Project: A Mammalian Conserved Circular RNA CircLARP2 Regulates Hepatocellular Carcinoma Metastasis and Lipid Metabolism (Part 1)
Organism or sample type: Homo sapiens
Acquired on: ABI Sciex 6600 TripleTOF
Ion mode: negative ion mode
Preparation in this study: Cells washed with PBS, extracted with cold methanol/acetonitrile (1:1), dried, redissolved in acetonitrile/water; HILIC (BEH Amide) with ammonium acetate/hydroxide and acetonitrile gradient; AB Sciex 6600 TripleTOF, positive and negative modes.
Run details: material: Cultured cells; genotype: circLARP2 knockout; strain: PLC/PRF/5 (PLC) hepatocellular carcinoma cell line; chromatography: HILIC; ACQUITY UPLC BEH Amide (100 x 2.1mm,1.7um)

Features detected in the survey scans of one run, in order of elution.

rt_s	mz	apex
577	767.555	4.6e5
577	1481.132	3.9e5
577	1544.096	3.8e5
577	1476.111	3.2e5
577	848.547	3.1e5
578	802.980	7.4e5
578	1539.151	4.7e5
578	902.596	3.1e5
579	780.579	4.6e5
579	1628.115	2.8e5
579	749.969	2.5e5
579	1564.139	2.3e5
579	794.537	2.0e5
579	749.212	1.7e5
580	1502.130	1.2e6
580	817.572	6.9e5
580	536.507	3.1e5
581	800.564	1.2e6
581	784.552	9.5e5
581	1618.147	9.3e5
581	862.631	6.2e5
581	812.543	5.9e5
581	1449.150	3.8e5
581	1528.142	3.6e5
581	1570.110	2.2e5
581	792.532	1.7e5
582	1446.059	8.4e5
582	1388.061	5.9e5
582	1533.163	5.2e5
582	658.484	3.7e5
582	206.973	3.1e5
582	928.571	2.1e5
583	696.500	6.4e5
583	1393.080	2.9e5
584	896.566	1.1e6
584	1472.074	9.0e5
584	756.483	8.0e5
584	761.556	7.4e5
584	829.015	3.2e5
584	824.546	3.0e5
584	1572.113	2.6e5
584	1644.161	2.5e5
584	818.539	2.4e5
584	819.544	2.3e5
584	1420.044	1.8e5
585	1612.158	8.2e5
585	1496.074	8.0e5
585	806.595	4.9e5
585	754.542	2.1e5
586	1522.093	1.3e6
586	806.499	9.0e5
586	822.569	5.1e5
586	891.597	4.1e5
586	835.534	4.0e5
586	828.127	2.7e5
586	738.131	2.6e5
586	1671.151	1.6e5
587	1530.095	6.3e5
587	1518.117	5.8e5
587	1478.026	5.3e5
587	1493.103	3.9e5
587	1520.124	3.3e5
587	937.585	3.0e5
587	1568.130	2.6e5
587	886.620	2.1e5
587	303.234	1.9e5
588	1454.027	6.4e5
588	1620.163	4.5e5
588	1595.148	4.0e5
588	1458.056	2.9e5
588	1470.057	2.4e5
589	1498.089	8.8e5
589	1404.045	3.9e5
589	1173.763	3.7e5
589	718.530	2.9e5
589	1603.088	2.2e5
589	281.249	1.4e5
590	1556.115	7.0e5
590	904.570	4.6e5
590	1484.074	4.6e5
590	1430.033	4.3e5
590	748.573	4.1e5
590	1504.044	3.8e5
590	1508.102	3.3e5
590	1569.133	2.4e5
590	714.150	2.4e5
590	714.855	2.2e5
590	684.500	1.6e5
591	920.635	4.2e5
591	1434.059	3.7e5
591	1653.102	2.6e5
591	231.932	2.6e5
591	877.577	2.2e5
591	798.569	1.7e5
592	849.553	1.3e6
592	782.498	8.9e5
592	1480.039	8.8e5
592	1299.783	5.7e5
592	955.555	3.6e5
592	851.562	2.5e5
592	848.547	2.4e5
593	1221.787	9.3e5
593	1548.115	8.2e5
593	1582.138	5.2e5
593	930.586	3.7e5
593	894.486	2.5e5
593	874.631	2.4e5
593	1633.130	1.8e5
594	1510.092	8.5e5
594	556.496	2.4e5
594	1610.154	1.8e5
595	820.552	5.4e5
595	1544.126	3.0e5
595	752.526	1.7e5
596	1506.111	8.1e5
596	1460.072	5.6e5
596	676.497	3.4e5
597	1574.143	7.0e5
597	859.556	4.8e5
598	1536.127	1.2e6
598	1556.121	7.5e5
598	1482.113	5.1e5
598	1438.070	1.1e6
598	1461.076	4.9e5
598	790.970	4.5e5
598	747.165	3.3e5
598	217.838	2.3e5
599	746.887	1.3e6
599	858.553	8.6e5
599	327.234	4.8e5
600	1538.106	1.2e6
600	746.126	9.7e5
600	1504.078	6.8e5
600	876.473	6.5e5
600	1436.866	5.4e5
600	436.285	3.9e5
600	1517.022	3.5e5
600	1600.154	2.9e5
600	418.275	1.3e5
601	770.566	1.8e5
602	1564.123	5.2e5
602	1558.125	5.0e5
602	1410.852	4.4e5
602	1562.142	3.7e5
602	1486.092	2.7e5
602	838.555	2.2e5
603	1464.082	1.2e6
603	840.577	1.1e6
603	522.491	7.6e5
603	1488.076	7.2e5
604	726.511	9.6e5
604	1547.062	6.3e5
604	1513.107	3.8e5
604	795.577	3.5e5
604	1588.159	3.1e5
604	1601.158	2.7e5
604	877.578	2.7e5
604	1608.158	2.5e5
604	217.832	1.9e5
605	840.519	1.3e6
605	1544.113	1.2e6
605	866.595	9.1e5
605	884.568	6.8e5
605	837.551	6.0e5
605	1091.724	2.8e5
606	1534.147	1.2e6
606	1490.101	1.2e6
606	824.606	4.5e5
606	1137.728	4.2e5
606	808.515	4.1e5
606	1515.091	3.4e5
607	1480.139	1.1e6
607	700.575	5.0e5
607	1458.095	4.4e5
607	1478.120	4.1e5
607	762.191	3.2e5
607	1573.161	2.8e5
607	1570.142	1.7e5
608	830.554	6.7e5
608	800.547	6.4e5
608	1509.126	5.4e5
608	1541.117	3.7e5
608	762.962	3.3e5
608	1547.147	2.7e5
608	922.583	2.5e5
608	466.332	1.3e5
608	1597.166	1.2e5
609	734.513	1.1e6
609	1462.882	8.5e5
609	1530.156	7.4e5
609	1506.154	5.6e5
609	1504.139	4.4e5
609	1580.166	4.1e5
609	1584.160	3.6e5
609	905.664	3.3e5
609	1493.107	2.7e5
609	1528.133	2.0e5
609	873.589	1.5e5
610	726.547	1.2e6
610	598.508	6.6e5
610	552.502	6.4e5
610	1556.171	6.2e5
610	688.531	4.9e5
610	880.572	4.8e5
610	1559.144	4.0e5
610	1516.114	3.9e5
610	1554.151	3.0e5
610	892.611	2.2e5
610	781.578	1.9e5
611	676.495	4.7e5
611	832.514	4.5e5
611	1050.699	2.7e5
611	1611.182	1.8e5
612	1096.705	1.3e6
612	1437.870	3.0e5
612	1608.157	2.2e5
613	1681.169	5.7e5
613	231.932	5.3e5
613	1557.177	5.2e5
613	906.585	5.0e5
613	1631.154	4.7e5
613	1655.155	4.4e5
613	888.082	3.2e5
613	1653.100	2.5e5
613	1629.126	2.5e5
614	1605.138	8.1e5
614	1776.143	5.7e5
614	1017.528	3.0e5
614	1659.151	2.8e5
614	874.599	2.7e5
614	1610.179	2.3e5
615	798.569	9.5e5
615	1671.150	1.8e5
616	235.927	3.3e5
616	808.609	2.0e5
616	311.021	1.2e5
617	758.583	7.3e5
617	1611.088	4.2e5
617	896.566	3.5e5
617	946.584	3.4e5
617	206.973	2.4e5
617	710.515	2.0e5
617	1259.805	1.8e5
617	249.978	1.0e5
618	939.600	4.4e5
618	1516.109	2.9e5
618	1596.158	2.4e5
619	1556.109	6.7e5
619	736.530	3.4e5
619	1464.066	2.8e5
619	822.568	2.8e5
619	959.024	2.3e5
619	770.500	2.0e5
619	712.575	1.9e5
620	1440.085	1.3e6
620	774.572	1.1e6
620	1396.021	1.1e6
620	722.868	7.8e5
620	1506.090	7.7e5
620	852.476	4.9e5
620	1427.036	3.0e5
620	858.492	1.6e5
620	265.149	1.2e5
621	1466.103	1.2e6
621	303.234	5.0e5
621	690.548	4.7e5
621	1532.108	4.6e5
621	436.285	4.1e5
621	1468.016	3.7e5
621	1514.077	2.5e5
621	1582.125	2.4e5
622	1452.055	3.9e5
622	1559.127	3.5e5
622	1540.109	3.2e5
622	418.274	1.6e5
622	1422.038	6.9e5
622	713.515	2.5e5
622	1518.124	2.5e5
623	816.520	1.1e6
623	888.615	8.7e5
623	1498.066	8.1e5
623	687.500	5.7e5
623	1492.118	5.4e5
623	795.576	4.6e5
623	1495.103	3.2e5
623	1520.111	3.0e5
623	648.498	2.3e5
624	838.561	1.0e6
624	846.551	1.0e6
624	688.531	8.6e5
624	1522.138	4.9e5
624	857.607	4.7e5
624	1454.113	4.5e5
624	748.903	4.4e5
624	754.577	4.2e5
624	820.589	3.5e5
625	1479.137	8.0e5
625	1462.089	3.4e5
626	891.589	6.3e5
626	1598.151	2.9e5
626	719.491	2.5e5
627	1623.150	6.2e5
627	1549.161	4.8e5
627	1432.077	4.3e5
628	888.646	9.2e5
628	1572.159	5.5e5
629	1534.133	9.1e5
629	826.600	6.0e5
629	1488.105	4.3e5
630	794.551	6.6e5
630	1633.151	6.5e5
631	201.272	4.7e5
633	836.605	1.1e6
633	217.826	5.8e5
634	281.249	9.1e5
634	1511.139	7.9e5
635	1650.171	5.6e5
635	1510.138	4.9e5
635	1458.095	5.4e5
636	800.584	8.1e5
636	773.582	8.0e5
636	1485.114	6.8e5
637	1536.138	9.0e5
637	701.516	7.7e5
638	1640.191	8.1e5
639	702.518	5.7e5
639	754.579	5.1e5
639	772.522	3.5e5
640	826.564	3.4e5
640	1685.183	3.1e5
640	907.629	7.3e5
640	1666.204	4.5e5
641	831.059	1.0e6
641	868.610	6.2e5
641	1526.122	5.0e5
641	1624.207	4.6e5
641	1328.058	3.8e5
642	746.516	4.3e5
642	960.552	4.0e5
643	716.563	1.1e6
643	572.484	5.5e5
643	1522.128	4.5e5
643	828.575	2.2e5
644	1560.143	6.9e5
644	772.539	2.0e5
645	826.601	1.2e6
645	1534.128	1.2e6
645	1553.148	6.6e5
645	1287.048	2.8e5
645	1588.185	1.8e5
646	901.584	9.8e5
646	1578.175	8.6e5
646	1508.111	3.8e5
646	742.577	2.9e5
646	835.532	1.9e5
647	932.642	5.6e5
647	816.519	5.3e5
647	1648.198	4.1e5
647	860.569	3.6e5
647	673.504	3.4e5
647	1586.162	2.4e5
647	804.173	1.4e5
648	660.499	6.9e5
648	852.615	5.8e5
648	1642.203	5.6e5
648	1675.184	5.6e5
648	1580.175	4.8e5
648	930.588	2.9e5
648	1497.113	1.9e5
648	748.914	1.3e5
649	888.616	4.1e5
649	753.565	3.6e5
649	206.973	2.9e5
649	1599.184	1.9e5
649	1567.156	1.8e5
650	957.571	6.0e5
650	924.598	4.5e5
650	1701.190	2.0e5
650	842.626	5.0e5
650	803.569	4.8e5
650	1604.187	4.5e5
650	1464.101	3.4e5
650	730.539	2.3e5
651	562.522	5.0e5
651	1607.111	4.6e5
651	1510.123	4.5e5
651	789.620	3.3e5
652	853.650	1.2e6
652	1442.062	4.9e5
652	1466.064	2.7e5
652	941.616	1.3e5
654	726.592	9.5e5
654	716.864	7.6e5
654	846.485	4.9e5
654	1456.046	4.1e5
654	886.581	3.8e5
654	1468.078	3.2e5
654	1626.951	2.8e5
654	1529.140	1.2e6
654	716.170	1.1e6
